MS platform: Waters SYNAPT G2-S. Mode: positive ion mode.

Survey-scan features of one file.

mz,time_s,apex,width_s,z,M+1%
612.556,625,1.0e3,5,-,-
613.561,625,7.1e2,6,-,-
645.466,625,6.5e2,23,-,-
733.525,625,4.6e2,9,-,-
550.339,625,3.8e2,13,-,-
826.635,625,3.7e2,8,-,-
829.683,625,3.7e2,21,-,-
527.402,626,6.2e3,4,2,66
518.889,626,3.2e3,4,2,52
606.468,626,2.3e3,9,2,90
811.754,626,4.8e2,45,-,-
621.365,626,4.6e2,14,-,-
876.590,626,4.6e2,10,-,-
597.954,626,3.8e2,8,2,103
215.128,626,3.6e2,7,-,-
834.754,626,3.6e2,35,-,-
505.390,627,4.4e3,4,-,-
496.876,627,3.1e3,4,-,-
458.274,627,2.1e3,16,-,-
992.747,627,1.6e3,4,-,-
1002.728,627,1.1e3,8,1,57
419.315,627,7.0e2,15,-,-
846.698,627,6.1e2,22,-,-
855.684,627,4.2e2,22,-,-
459.271,628,8.8e2,15,-,-
1002.736,628,8.1e2,10,1,77
844.685,628,5.9e2,18,-,-
842.720,628,3.8e2,9,-,-
904.692,629,2.8e3,5,1,22
959.705,629,1.2e3,10,1,52
550.345,629,6.0e2,12,-,-
822.747,629,5.0e2,13,-,-
603.524,629,5.0e2,10,-,-
714.589,629,3.7e2,10,-,-
860.667,631,4.0e3,4,-,-
958.702,631,2.7e3,8,1,30
845.696,631,1.0e3,23,-,-
836.769,631,8.3e2,10,1,49
516.425,631,6.6e2,9,-,-
820.651,631,6.5e2,17,-,-
823.756,631,6.3e2,15,-,-
565.566,631,6.2e2,11,-,-
862.671,631,6.0e2,7,-,-
869.700,631,5.9e2,24,-,-
587.548,631,5.4e2,10,-,-
275.165,631,4.3e2,13,-,-
326.381,631,4.1e2,5,-,-
804.654,631,4.0e2,8,-,-
821.740,631,3.9e2,20,-,-
810.602,631,3.5e2,11,-,-
447.404,632,1.2e3,6,-,-
459.278,632,5.9e2,6,-,-
935.605,632,5.9e2,7,-,-
810.760,632,4.2e2,23,-,-
351.142,632,3.9e2,10,-,-
914.677,633,4.3e3,9,1,45
816.641,633,3.7e3,5,1,19
915.678,633,2.1e3,9,1,31
601.440,633,3.7e2,10,-,-
772.613,634,3.3e3,3,1,48
556.406,634,9.8e2,47,1,30
761.607,634,4.0e2,32,-,-
355.069,634,4.0e2,7,-,-
773.572,634,3.9e2,24,-,-
610.184,635,4.7e3,8,1,55
728.590,635,2.5e3,5,-,-
891.578,635,9.6e2,7,-,-
613.178,635,5.2e2,6,-,-
773.606,635,3.8e2,11,-,-
195.124,635,3.6e2,24,-,-
731.578,635,3.6e2,31,-,-
638.572,635,3.5e2,15,-,-
870.650,636,6.6e3,10,1,52
445.264,636,7.9e2,111,-,-
917.685,636,4.9e2,7,-,-
434.361,636,4.7e2,4,-,-
855.675,636,3.5e2,19,-,-
685.567,637,7.6e2,6,-,-
594.368,637,4.9e2,12,-,-
640.535,638,2.1e3,4,-,-
847.555,638,1.1e3,9,1,48
689.533,638,4.3e2,22,-,-
892.582,638,4.3e2,8,-,-
792.598,638,3.6e2,10,-,-
809.602,639,3.8e2,4,-,-
482.405,639,3.8e2,46,-,-
911.653,640,5.7e2,8,-,-
787.552,640,4.9e2,7,-,-
831.577,640,4.8e2,12,-,-
895.713,641,4.5e2,36,-,-
832.694,641,4.5e2,11,-,-
512.416,641,4.3e2,25,-,-
803.527,642,1.8e3,7,1,33
447.404,642,1.5e3,4,-,-
455.312,642,9.1e2,16,1,41
471.287,642,7.9e2,13,-,-
804.529,642,7.6e2,10,-,-
897.772,642,3.9e2,32,-,-
635.488,643,2.7e3,9,2,68
542.565,643,7.6e2,5,1,25
481.474,643,4.7e2,7,-,-
919.700,643,4.3e2,31,-,-
738.572,644,7.3e3,10,1,48
505.183,644,7.6e2,80,-,-
455.349,644,6.4e2,4,-,-
768.702,644,4.3e2,18,-,-
618.566,644,4.2e2,7,-,-
759.502,645,1.9e3,12,1,43
743.525,645,7.7e2,9,1,62
703.544,645,6.7e2,7,1,45
705.504,645,6.0e2,19,-,-
815.657,645,5.5e2,39,-,-
820.653,645,4.8e2,10,-,-
694.546,647,5.5e3,9,1,40
549.412,647,1.3e3,22,-,-
843.683,647,1.2e3,17,-,-
831.684,647,1.1e3,8,-,-
699.501,647,1.1e3,11,1,53
824.768,647,1.0e3,8,-,-
803.533,647,9.3e2,4,-,-
817.658,647,9.1e2,13,1,75
829.670,647,8.7e2,17,-,-
871.714,647,7.1e2,13,-,-
782.724,647,7.1e2,14,-,-
820.738,647,6.9e2,7,-,-
691.487,647,6.8e2,11,1,38
869.699,647,6.8e2,49,-,-
897.729,647,6.7e2,25,-,-
716.476,647,6.2e2,6,-,-
841.669,647,6.1e2,29,1,37
789.634,647,5.9e2,46,-,-
522.382,647,4.9e2,8,-,-
733.513,647,4.5e2,11,-,-
605.476,647,4.5e2,17,-,-
839.647,647,4.1e2,6,-,-
556.442,647,4.1e2,16,-,-
512.379,647,4.1e2,18,-,-
705.514,647,4.0e2,22,-,-
834.756,647,3.9e2,14,-,-
877.798,647,3.6e2,26,-,-
795.728,647,3.6e2,12,-,-
473.308,648,4.4e2,33,-,-
919.712,648,4.3e2,21,-,-
870.739,648,3.5e2,13,-,-
215.125,649,4.4e2,26,-,-
842.669,649,4.2e2,10,-,-
312.363,649,3.8e2,58,-,-
227.201,650,2.3e3,29,1,20
715.475,650,1.9e3,9,-,-
700.508,650,5.8e2,6,-,-
691.493,650,5.6e2,7,-,-
898.772,650,4.9e2,25,-,-
696.649,651,2.1e3,8,1,49
650.520,651,1.5e3,9,1,35
655.474,651,1.4e3,7,1,46
671.449,651,1.4e3,7,1,45
677.438,651,1.3e3,4,1,48
884.666,651,1.1e3,5,-,-
661.466,651,6.5e2,6,-,-
696.558,651,5.5e2,9,-,-
814.588,651,5.3e2,28,-,-
173.078,651,4.5e2,21,-,-
670.554,651,3.7e2,17,-,-
703.450,652,1.0e3,3,-,-
537.484,652,4.5e2,15,-,-
677.516,652,4.3e2,10,-,-
350.254,652,3.9e2,20,-,-
699.493,652,3.6e2,7,-,-
522.473,653,7.0e2,6,-,-
523.473,653,5.9e2,26,-,-
796.728,653,5.9e2,18,-,-
539.378,653,5.7e2,34,-,-
606.481,653,4.2e2,5,-,-
668.619,653,4.1e2,45,-,-
703.555,653,4.0e2,14,-,-
858.696,653,3.8e2,15,-,-
831.674,654,6.5e2,8,-,-
638.482,654,5.5e2,45,-,-
827.648,654,4.5e2,19,1,63
828.711,654,4.2e2,22,-,-
701.572,654,4.0e2,11,-,-
821.743,654,3.6e2,11,-,-
817.666,655,1.0e3,29,-,-
627.424,655,7.3e2,8,-,-
803.644,655,4.9e2,10,-,-
612.450,655,3.9e2,5,-,-
675.512,655,3.8e2,15,-,-
827.700,655,3.8e2,7,-,-
787.677,655,3.6e2,54,-,-
840.640,656,1.8e3,3,1,55
621.450,656,9.4e2,20,-,-
700.570,656,5.0e2,14,-,-
908.697,656,4.6e2,11,-,-
811.760,656,4.5e2,19,-,-
611.451,657,5.7e2,8,-,-
733.526,657,4.7e2,13,-,-
283.263,657,4.5e2,19,-,-
614.482,657,4.4e2,35,-,-
845.679,657,3.6e2,8,-,-
469.327,658,2.4e3,4,-,-
824.767,658,8.9e2,21,-,-
489.286,658,6.0e2,73,-,-
782.589,659,7.3e2,16,-,-
566.389,659,6.2e2,44,-,-
664.509,660,2.5e3,10,2,76
796.614,660,2.2e3,4,1,55
682.502,660,5.0e2,14,-,-
804.656,660,4.4e2,9,-,-
834.748,660,3.5e2,29,-,-
666.638,661,8.4e2,11,1,50
858.707,661,4.5e2,15,-,-
656.495,661,4.5e2,5,-,-
388.394,661,4.3e2,13,-,-
594.456,661,3.5e2,51,-,-
469.329,663,5.0e3,12,1,27
485.303,663,4.8e3,12,1,34
822.751,663,1.4e3,5,-,-
447.349,663,9.1e2,6,-,-
850.783,663,8.6e2,11,1,57
794.721,663,6.6e2,36,-,-
920.738,663,6.1e2,15,-,-
706.512,663,5.8e2,6,-,-
575.498,663,5.8e2,13,-,-
149.024,663,5.6e2,4,-,-
844.682,663,5.5e2,40,-,-
825.772,663,5.5e2,9,-,-
898.786,663,5.0e2,6,-,-
842.671,663,4.9e2,15,-,-
811.752,663,4.6e2,33,-,-
846.754,663,4.2e2,31,-,-
512.416,663,3.9e2,50,-,-
430.243,663,3.9e2,8,-,-
553.368,663,3.7e2,7,-,-
761.601,663,3.7e2,19,-,-
688.483,665,1.3e3,145,-,-
921.737,665,6.9e2,50,1,43
551.500,665,6.0e2,12,-,-
575.492,665,5.7e2,6,-,-
917.706,665,4.5e2,37,-,-
902.815,665,3.9e2,42,-,-
537.537,665,3.7e2,7,-,-
752.588,666,2.4e3,4,1,49
566.392,666,5.0e2,12,-,-
187.145,666,4.0e2,43,-,-
803.651,667,6.4e2,18,-,-
830.728,667,4.5e2,16,-,-
172.095,667,4.0e2,116,-,-
337.105,667,3.7e2,5,-,-
593.418,668,6.0e3,7,1,34
494.566,668,2.9e3,6,1,35
577.443,668,2.8e3,8,1,44
572.489,668,2.3e3,7,1,55
383.315,668,1.3e3,8,1,25
920.719,668,4.7e2,17,1,65
990.780,668,4.4e2,50,1,41
783.726,668,4.1e2,61,-,-
667.563,668,3.9e2,11,-,-
706.505,668,3.5e2,38,-,-
796.727,669,6.4e2,9,-,-
827.630,669,4.1e2,26,-,-
813.629,669,4.1e2,18,-,-
946.755,669,3.5e2,12,-,-
898.763,670,5.7e2,7,-,-
665.473,670,4.2e2,8,-,-
817.653,670,3.5e2,6,-,-
645.462,671,5.8e2,13,-,-
551.329,671,4.4e2,9,-,-
702.534,671,4.1e2,22,-,-
919.712,671,4.1e2,15,-,-
790.640,671,3.9e2,36,-,-
732.528,671,3.7e2,11,-,-
708.561,672,2.5e3,4,1,39
607.391,672,1.5e3,7,1,30
448.375,672,1.1e3,5,-,-
722.509,672,5.2e2,8,1,47
720.521,672,4.5e2,32,-,-
680.481,673,7.8e2,7,1,63
708.509,673,7.1e2,5,-,-
721.508,673,6.4e2,8,-,-
731.491,673,5.8e2,5,1,71
775.622,673,5.6e2,5,-,-
495.266,673,5.4e2,7,-,-
855.736,673,3.5e2,30,-,-
580.514,674,5.9e2,8,-,-
457.275,674,5.4e2,19,-,-
803.641,674,4.8e2,18,-,-
727.538,674,3.8e2,23,-,-
217.106,674,3.6e2,24,-,-
726.623,675,4.1e2,10,-,-
747.552,676,5.2e2,29,1,60
509.457,676,3.9e2,20,-,-
594.416,676,3.8e2,17,-,-
517.339,676,3.7e2,9,-,-
733.514,677,5.8e2,47,-,-
726.543,677,5.8e2,9,-,-
682.501,677,5.1e2,7,-,-
871.725,677,4.5e2,14,-,-
816.650,677,4.2e2,17,-,-
665.387,677,4.1e2,44,-,-
693.529,679,2.2e3,11,2,70
664.537,679,1.6e3,5,-,-
796.737,679,1.2e3,8,1,39
817.664,679,1.2e3,14,1,41
848.768,679,9.9e2,5,-,-
836.765,679,8.0e2,20,-,-
876.802,679,6.7e2,28,-,-
355.286,679,6.5e2,26,-,-
830.674,679,6.4e2,13,-,-
898.773,679,5.3e2,22,-,-
538.362,679,5.3e2,6,-,-
809.743,679,4.9e2,75,-,-
813.638,679,4.5e2,23,-,-
799.679,679,4.2e2,43,-,-
563.503,679,3.7e2,14,-,-
506.318,680,7.9e2,7,-,-
583.406,680,3.7e2,30,-,-
733.539,680,3.7e2,35,-,-
357.212,681,8.5e2,72,-,-
761.567,681,5.7e2,18,-,-
326.378,681,4.5e2,22,-,-
787.623,681,4.3e2,28,1,79
483.345,681,3.8e2,19,-,-
469.328,682,2.9e3,5,1,40
485.302,682,2.8e3,5,-,-
499.319,682,4.4e2,14,-,-
855.689,682,4.3e2,6,-,-
715.483,682,4.3e2,15,-,-
874.786,682,4.0e2,53,-,-
640.587,683,5.2e3,6,1,45
824.760,683,5.1e2,11,-,-
149.024,683,4.3e2,10,-,-
829.675,684,5.9e2,15,-,-
814.579,684,5.8e2,15,-,-
872.715,684,4.7e2,14,1,39
836.776,684,4.7e2,13,-,-
870.740,684,4.3e2,26,-,-
199.180,684,4.1e2,47,-,-
598.629,684,4.0e2,63,-,-
776.530,684,3.7e2,21,-,-
825.775,685,5.3e2,15,-,-
313.186,685,4.3e2,16,-,-
920.715,685,3.7e2,5,-,-
820.652,685,3.7e2,18,-,-
620.510,686,1.0e3,4,-,-
283.263,686,7.2e2,35,-,-
745.538,686,6.8e2,13,1,47
844.694,686,4.9e2,30,-,-
610.576,687,1.1e3,6,1,52
505.183,687,8.9e2,49,-,-
473.310,687,4.4e2,17,-,-
557.406,687,4.3e2,17,-,-
693.536,687,4.2e2,10,-,-
859.690,687,3.5e2,11,-,-
845.699,688,8.5e2,15,-,-
666.602,688,7.9e2,22,1,44
872.715,688,4.3e2,44,-,-
802.641,688,3.9e2,5,-,-
814.602,688,3.9e2,7,-,-
489.282,688,3.8e2,11,-,-
569.361,689,1.5e3,4,-,-
269.099,689,6.8e2,48,-,-
531.408,690,1.6e3,5,-,-
553.390,690,1.4e3,4,1,31
843.684,690,1.1e3,11,-,-
551.503,690,8.6e2,51,-,-
764.556,690,7.0e2,23,1,61
574.541,690,5.1e2,5,-,-
727.542,690,4.3e2,17,-,-
891.673,690,3.8e2,14,1,58
743.522,690,3.7e2,29,-,-
280.097,692,4.5e2,127,-,-
862.788,692,4.2e2,6,-,-
841.674,692,3.8e2,20,-,-
791.581,693,3.6e2,25,-,-
766.656,694,4.3e2,12,-,-
705.513,694,3.9e2,11,-,-
1035.746,695,3.4e3,5,1,70
644.460,695,1.1e3,10,-,-
544.458,695,1.0e3,8,1,35
871.712,695,7.5e2,49,-,-
870.702,695,5.8e2,28,-,-
801.636,695,5.4e2,10,-,-
395.208,695,4.2e2,17,-,-
946.754,695,4.1e2,29,-,-
790.575,696,5.9e2,14,-,-
866.688,696,4.9e2,14,-,-
522.593,696,4.0e2,9,-,-
692.618,697,3.7e2,26,-,-
301.074,698,4.4e2,18,-,-
787.583,698,4.2e2,26,-,-
994.739,698,3.9e2,7,-,-
920.707,698,3.7e2,18,-,-
867.687,699,6.7e2,11,-,-
761.570,699,5.0e2,24,-,-
714.588,699,4.3e2,35,-,-
813.693,699,4.1e2,7,-,-
776.541,699,4.0e2,23,-,-
762.568,699,4.0e2,33,-,-
820.618,699,4.0e2,8,-,-
436.037,699,3.7e2,28,-,-
